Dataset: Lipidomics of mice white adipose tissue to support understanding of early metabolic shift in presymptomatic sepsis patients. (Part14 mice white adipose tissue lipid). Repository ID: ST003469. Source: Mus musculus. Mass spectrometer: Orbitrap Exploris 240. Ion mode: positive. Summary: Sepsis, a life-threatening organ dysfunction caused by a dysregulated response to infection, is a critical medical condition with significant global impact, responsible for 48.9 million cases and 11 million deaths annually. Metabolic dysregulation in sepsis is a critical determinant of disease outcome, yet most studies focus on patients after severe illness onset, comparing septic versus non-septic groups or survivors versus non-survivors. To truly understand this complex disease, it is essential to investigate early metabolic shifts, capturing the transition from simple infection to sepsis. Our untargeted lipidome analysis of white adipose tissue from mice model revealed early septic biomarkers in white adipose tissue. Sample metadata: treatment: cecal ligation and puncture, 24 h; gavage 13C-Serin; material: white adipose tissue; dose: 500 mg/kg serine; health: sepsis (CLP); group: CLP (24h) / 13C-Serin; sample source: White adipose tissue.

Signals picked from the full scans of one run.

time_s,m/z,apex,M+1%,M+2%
641,521.327,2.1e5,-,-
641,629.195,2.0e5,-,-
642,796.576,2.9e5,-,-
643,796.622,4.9e5,-,-
643,759.568,2.2e5,-,-
644,794.570,1.3e6,62,-
644,368.425,1.9e5,-,-
645,350.893,1.9e5,-,-
647,797.625,2.5e5,26,-
647,288.922,2.4e5,-,-
647,610.625,3.1e5,36,-
648,984.237,1.9e6,97,89
648,282.905,2.3e5,-,-
648,214.918,2.1e5,-,-
649,1042.294,2.0e5,-,-
650,1012.262,2.4e5,-,-
653,540.535,1.0e6,45,-
653,1041.306,2.4e5,-,-
654,706.578,4.3e5,32,-
655,838.632,2.7e5,-,-
655,468.389,3.3e5,-,-
655,573.486,2.7e5,-,-
656,542.540,3.8e5,-,-
656,608.552,2.9e5,-,-
657,1317.973,8.2e5,-,-
657,649.560,9.7e5,-,-
658,610.530,2.2e6,-,-
658,677.554,7.9e5,-,-
658,822.635,6.1e5,-,-
659,1229.987,9.6e5,98,-
659,313.273,5.3e5,-,-
659,1259.014,2.6e6,-,-
659,835.219,1.6e6,81,46
659,769.455,9.6e5,-,-
659,707.482,8.7e5,-,-
659,592.500,8.5e5,-,-
659,263.237,8.2e5,-,-
659,760.586,6.2e5,-,-
659,236.167,5.7e5,-,-
660,834.221,1.8e6,-,-
660,665.580,9.3e5,-,-
660,1251.045,8.3e5,-,-
660,300.144,8.2e5,-,-
661,702.469,1.5e6,-,-
661,1363.068,1.2e6,-,-
661,770.567,1.1e6,-,-
661,227.452,8.4e5,-,-
661,608.557,7.5e5,-,-
661,716.434,6.3e5,-,-
661,335.258,1.4e6,-,-
661,1044.203,1.2e6,-,-
661,591.498,1.2e6,-,-
661,227.449,6.3e5,-,-
661,1296.984,6.0e5,-,-
662,836.614,1.4e6,68,-
662,596.526,1.4e6,-,-
662,1318.976,8.9e5,-,-
662,339.290,8.9e5,-,-
662,745.593,4.8e5,-,-
663,678.548,2.3e6,56,-
663,1362.063,2.2e6,-,-
663,1046.202,1.4e6,78,-
663,675.566,1.2e6,-,-
663,766.536,1.0e6,-,-
663,1260.014,8.4e5,-,-
663,203.086,2.2e6,-,-
663,795.609,1.0e6,-,-
663,817.643,6.3e5,-,-
663,640.526,6.2e5,-,-
663,679.595,5.6e5,-,-
664,648.554,2.3e6,-,-
664,775.601,2.1e6,44,-
664,822.636,6.5e5,-,-
664,723.598,6.4e5,-,-
664,1488.104,1.2e6,100,47
665,1045.205,1.5e6,-,-
665,676.617,2.3e5,-,-
666,794.608,1.9e6,-,-
666,1003.287,4.7e5,-,-
666,838.630,4.5e5,-,-
666,878.247,3.9e5,72,-
666,810.601,5.1e5,-,-
666,706.578,4.8e5,-,-
666,684.555,3.0e5,-,-
666,924.270,2.6e5,-,-
666,925.270,2.5e5,-,-
666,520.332,2.3e5,-,-
666,837.443,1.9e5,-,-
667,224.128,9.9e5,-,-
667,238.099,5.2e5,-,-
667,1054.353,3.4e5,-,-
667,770.457,2.6e5,-,-
667,744.463,2.5e5,-,-
667,212.143,2.3e5,-,-
667,242.121,2.3e5,-,-
668,1056.350,2.7e5,-,-
668,710.518,1.9e5,-,-
668,764.574,3.8e5,-,-
669,710.395,2.0e5,-,-
670,722.529,8.3e5,44,16
670,708.513,1.2e6,51,-
670,671.188,2.5e5,-,-
670,214.918,2.1e5,-,-
672,775.255,2.5e5,64,-
672,672.185,2.0e5,67,-
672,222.112,1.9e5,-,-
672,670.188,4.2e5,-,-
672,685.435,2.2e5,-,-
674,774.252,2.8e5,-,-
674,1102.266,4.6e5,-,-
674,969.206,2.9e5,77,47
675,968.205,2.8e5,-,-
676,1073.235,2.4e5,85,-
676,1048.201,4.2e5,-,-
676,1072.233,2.0e5,-,-
678,1100.266,4.3e5,-,-
678,1103.266,3.1e5,-,-
678,749.616,2.0e5,-,-
680,839.634,1.8e5,-,-
681,288.922,2.2e5,-,-
682,800.617,2.0e6,47,13
682,824.617,6.1e5,52,-
684,282.905,2.5e5,-,-
690,862.252,3.8e5,73,59
690,758.570,1.9e5,-,-
690,715.527,4.7e5,53,13
691,712.289,8.3e5,65,45
691,731.501,3.1e5,58,20
692,710.572,1.2e6,52,-
692,712.586,5.0e5,41,-
692,738.603,4.0e5,48,21
694,705.486,4.5e5,47,23
694,684.557,1.4e6,48,-
694,689.512,5.9e5,53,15
695,596.525,2.0e6,41,10
695,601.481,1.1e6,41,9
696,638.573,2.6e5,37,-
696,617.454,6.5e5,42,13
697,624.556,3.8e5,42,11
699,772.621,1.1e6,48,13
700,986.236,2.4e5,61,38
700,796.622,1.0e6,51,-
701,700.588,4.5e5,49,-
701,984.236,2.8e5,-,-
702,686.572,9.4e5,-,-
702,985.237,2.9e5,-,-
703,663.496,1.6e6,46,-
703,679.470,1.0e6,-,-
704,687.575,4.6e5,-,-
705,774.253,2.3e5,72,64
705,714.603,1.8e5,42,-
707,1100.266,2.8e5,-,-
708,1102.265,2.4e5,71,37
708,688.588,1.7e6,49,15
708,643.529,2.4e5,52,-
709,702.603,9.9e5,-,-
710,681.486,2.3e6,42,14
710,1101.265,2.5e5,-,-
710,716.619,3.9e5,48,16
711,1046.203,6.6e5,63,34
711,703.606,5.0e5,27,-
712,1044.203,6.9e5,-,-
712,794.569,5.5e5,-,-
712,724.526,2.4e5,49,-
714,770.569,9.7e5,-,-
714,1045.204,6.6e5,-,-
714,795.573,2.6e5,45,-
716,650.572,6.9e5,43,-
716,771.573,5.3e5,33,10
716,608.525,5.1e5,-,-
716,379.014,3.0e5,-,-
716,488.301,2.8e5,-,-
716,760.585,2.4e5,52,-
717,664.588,3.9e5,52,-
718,643.470,9.7e5,39,13
718,627.496,1.4e6,47,10
718,707.490,2.6e5,-,-
719,689.512,1.8e6,-,-
719,705.486,1.3e6,-,-
720,685.560,1.6e6,-,-
720,712.588,1.4e6,46,12
721,706.489,6.7e5,-,-
722,690.516,8.7e5,27,-
722,726.604,5.7e5,53,12
722,740.618,2.5e5,57,20
722,624.520,2.4e5,49,-
724,838.632,8.1e5,56,19
725,812.617,3.0e5,-,-
726,774.539,4.6e5,48,-
730,987.236,7.3e5,-,-
730,786.657,4.3e5,-,-
730,728.559,4.3e5,51,-
730,558.509,2.1e5,47,-
731,778.575,5.6e5,55,-
732,772.621,1.6e6,48,13
732,984.237,1.4e6,94,87
732,563.465,5.2e5,38,-
732,1012.268,4.7e5,-,-
732,785.653,8.0e5,-,-
732,1013.268,4.9e5,83,48
